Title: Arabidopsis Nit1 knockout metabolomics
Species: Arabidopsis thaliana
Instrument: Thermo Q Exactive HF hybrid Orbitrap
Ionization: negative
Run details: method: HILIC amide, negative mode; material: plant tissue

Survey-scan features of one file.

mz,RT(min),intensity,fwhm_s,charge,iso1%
242.8993,3.11,3.1e5,3,-,-
103.9190,3.12,1.1e6,8,-,-
209.9485,3.13,3.5e5,7,-,-
115.9196,3.14,2.8e5,6,-,-
62.3874,3.15,3.1e5,5,-,-
193.9101,3.15,2.8e5,3,-,-
464.1774,3.15,6.3e5,5,-,-
240.0360,3.16,1.0e6,8,-,-
175.0241,3.22,2.6e6,5,-,-
303.8871,3.22,2.0e6,6,-,-
203.0192,3.22,1.1e6,2,-,-
415.0492,3.22,8.9e5,3,-,-
144.9224,3.22,3.0e5,2,-,-
162.9129,3.23,3.7e5,3,-,-
241.9108,3.25,4.4e6,5,-,-
213.9162,3.25,2.0e6,5,-,-
188.9033,3.25,1.2e6,3,-,-
265.9122,3.25,1.0e6,3,-,-
446.1668,3.25,7.7e5,2,-,-
116.9273,3.25,6.7e5,4,-,-
100.9323,3.25,6.5e5,5,-,-
209.9486,3.25,6.3e5,3,-,-
193.9102,3.25,6.3e5,4,-,-
200.0196,3.25,6.0e5,3,-,-
199.9015,3.25,2.8e5,4,-,-
254.0154,3.27,6.1e5,4,-,-
62.5875,3.31,2.3e6,8,-,-
61.3950,3.31,2.3e6,3,-,-
197.9058,3.32,1.1e6,2,-,-
334.0107,3.32,9.1e5,2,-,-
248.8936,3.33,3.2e5,5,-,-
416.0837,3.33,9.1e5,4,-,-
61.5790,3.34,8.6e5,15,-,-
425.0691,3.34,2.9e5,4,-,-
211.0244,3.36,2.3e6,6,-,-
385.1144,3.38,1.0e6,5,-,-
62.3875,3.38,3.6e5,12,-,-
112.0294,3.38,3.3e5,8,-,-
61.5901,3.38,3.2e5,2,-,-
149.9121,3.39,8.3e5,3,-,-
345.0464,3.39,6.7e5,6,-,-
175.0240,3.40,1.1e6,10,-,-
112.0274,3.40,7.7e5,6,-,-
62.5875,3.44,2.4e6,5,-,-
193.9101,3.44,7.2e5,3,-,-
353.0870,3.44,3.6e5,4,-,-
241.9106,3.45,4.3e6,4,-,-
213.9162,3.45,2.5e6,10,-,-
103.9190,3.45,1.8e6,6,-,-
269.9065,3.45,1.5e6,4,-,-
197.9058,3.45,1.2e6,2,-,-
263.0158,3.45,1.1e6,3,-,-
162.9130,3.45,3.7e5,5,-,-
116.9274,3.45,1.1e6,5,-,-
265.9123,3.45,1.1e6,3,-,-
182.0452,3.45,9.0e5,3,-,-
61.3948,3.47,2.5e6,9,-,-
257.8940,3.47,6.8e5,3,-,-
239.9036,3.47,1.7e6,2,-,-
248.8936,3.47,3.9e5,6,-,-
112.0457,3.47,3.5e5,4,-,-
397.1466,3.50,9.7e5,4,-,-
212.0746,3.50,3.9e5,7,-,-
61.4203,3.55,6.4e5,22,-,-
464.1776,3.58,9.2e5,2,-,-
241.9106,3.58,4.9e6,11,-,-
124.9829,3.58,3.5e6,15,-,-
269.9066,3.58,1.6e6,10,-,-
265.9121,3.58,1.1e6,5,-,-
422.1310,3.60,2.9e5,3,-,-
385.0892,3.61,3.6e6,6,1,24
103.9190,3.61,2.6e6,4,-,-
186.9051,3.61,1.8e6,9,-,-
197.9058,3.61,1.5e6,8,-,-
257.8939,3.61,1.4e6,5,-,-
116.9274,3.61,1.2e6,5,-,-
193.9100,3.61,9.2e5,4,-,-
247.8922,3.61,9.2e5,9,-,-
188.9032,3.61,7.5e5,3,-,-
199.9014,3.61,6.8e5,12,-,-
159.9183,3.61,3.7e5,6,-,-
286.8968,3.61,3.2e5,8,-,-
62.5614,3.63,3.7e5,5,-,-
61.4203,3.63,3.4e5,3,-,-
247.9474,3.63,3.8e6,86,-,-
62.5877,3.63,2.5e6,8,-,-
276.8680,3.63,1.4e6,12,-,-
221.0452,3.63,9.8e5,5,-,-
282.9022,3.63,8.1e5,4,-,-
62.3875,3.64,3.3e5,6,-,-
212.0746,3.64,2.9e5,2,-,-
209.9485,3.65,7.8e5,3,-,-
62.3988,3.65,7.6e5,12,-,-
162.9128,3.66,9.2e5,3,-,-
263.8916,3.66,4.2e5,9,-,-
451.2018,3.66,3.9e5,10,-,-
213.9162,3.68,3.0e6,11,-,-
364.8431,3.68,3.7e5,8,-,-
124.9829,3.68,3.6e6,7,-,-
115.9195,3.69,8.8e5,6,-,-
241.8916,3.69,4.2e5,9,-,-
278.8648,3.69,3.1e5,5,-,-
164.9371,3.70,9.0e5,3,-,-
248.8935,3.70,3.8e5,4,-,-
416.0836,3.73,9.2e5,6,-,-
61.4203,3.74,4.9e5,6,-,-
62.5615,3.74,3.5e5,5,-,-
280.0464,3.77,4.0e6,4,-,-
61.3954,3.77,2.3e6,8,-,-
281.0701,3.81,4.5e6,1,-,-
309.1015,3.81,4.2e6,2,-,-
291.0894,3.81,4.0e6,2,-,-
234.9168,3.81,4.0e6,1,-,-
154.0137,3.81,4.0e6,1,-,-
265.8956,3.81,3.8e6,1,-,-
315.0725,3.81,2.9e6,1,-,-
305.0702,3.81,2.8e6,2,-,-
182.0452,3.81,2.7e6,2,-,-
240.9019,3.81,2.6e6,2,-,-
295.0858,3.81,2.4e6,1,-,-
239.9036,3.81,1.3e6,2,-,-
252.0876,3.81,7.6e5,1,-,-
256.0462,3.81,7.2e5,3,-,-
175.0240,3.81,7.0e5,1,-,-
439.0962,3.82,2.2e6,2,-,-
115.0025,3.82,1.9e6,2,-,-
297.1376,3.82,1.5e6,1,-,-
263.0159,3.82,1.2e6,21,-,-
394.0992,3.82,1.1e6,5,-,-
741.4729,3.82,8.7e5,2,-,-
449.1861,3.82,2.4e6,5,-,-
450.1619,3.82,1.0e6,5,-,-
605.2392,3.82,7.2e5,2,-,-
397.1464,3.82,6.8e5,9,-,-
636.1331,3.82,6.6e5,2,-,-
422.1306,3.82,4.7e5,7,-,-
134.8936,3.83,1.7e6,5,-,-
224.8267,3.83,1.3e6,3,-,-
464.1777,3.83,7.5e5,16,-,-
248.9218,3.83,6.0e5,15,-,-
136.8906,3.83,5.6e5,7,-,-
249.8488,3.83,4.6e5,2,-,-
226.8237,3.83,4.1e5,3,-,-
133.0656,3.83,3.2e5,8,-,-
214.8796,3.84,2.4e6,21,1,4
100.9324,3.84,1.9e6,2,-,-
222.8296,3.84,1.2e6,5,-,-
117.0181,3.84,1.0e6,2,-,-
168.8862,3.84,3.9e5,21,-,-
133.0131,3.84,3.9e5,23,-,-
105.0181,3.84,3.6e5,16,-,-
405.1407,3.84,2.9e5,4,-,-
144.9224,3.84,5.4e5,25,-,-
205.8393,3.84,2.9e5,5,-,-
493.1755,3.86,4.2e6,6,1,22
431.1925,3.86,3.7e6,8,1,20
108.9754,3.86,1.0e6,4,-,-
129.0182,3.86,9.7e5,6,-,-
142.9976,3.86,8.7e5,4,-,-
191.9578,3.86,7.7e5,6,-,-
344.0989,3.86,7.3e5,5,-,-
236.9508,3.86,6.6e5,5,-,-
509.1702,3.86,5.9e5,7,-,-
99.0075,3.86,5.8e5,3,-,-
495.1546,3.86,5.5e5,5,1,27
207.9320,3.86,5.2e5,6,-,-
252.9248,3.86,5.2e5,4,-,-
385.1141,3.86,4.4e5,23,-,-
125.8720,3.86,3.7e5,6,-,-
299.0080,3.86,3.0e5,5,-,-
442.1393,3.86,2.9e5,5,1,13
91.0024,3.88,1.8e6,13,-,-
195.8103,3.89,4.5e6,22,-,-
89.0232,3.89,3.1e6,19,-,-
201.8015,3.89,5.1e5,21,-,-
122.0236,3.89,2.9e5,8,-,-
134.8939,3.90,1.1e6,3,-,-
99.0075,3.90,1.0e6,2,-,-
309.1194,3.90,3.6e5,8,-,-
115.0025,3.91,1.5e6,3,-,-
73.0282,3.92,1.8e6,2,-,-
61.9962,3.92,6.9e5,4,-,-
132.8667,3.93,9.3e5,7,-,-
72.9918,3.94,3.6e6,3,-,-
116.9961,3.94,4.7e5,7,-,-
73.0282,3.95,3.5e6,2,-,-
115.0028,3.95,1.1e6,3,-,-
129.0376,3.95,8.0e5,8,-,-
241.8841,3.95,3.2e5,9,-,-
155.8646,3.95,2.9e5,13,-,-
153.8676,3.95,4.3e5,12,-,-
100.0028,3.96,2.1e6,3,-,-
147.0653,3.96,1.4e6,8,-,-
100.9325,3.96,1.3e6,3,-,-
61.9785,3.96,7.0e5,4,-,-
73.0282,3.97,4.1e6,3,1,3
72.9918,3.97,3.8e6,11,-,-
118.0215,3.97,3.7e6,6,1,2
149.0446,3.97,4.7e5,11,-,-
99.0075,3.98,2.6e6,7,-,-
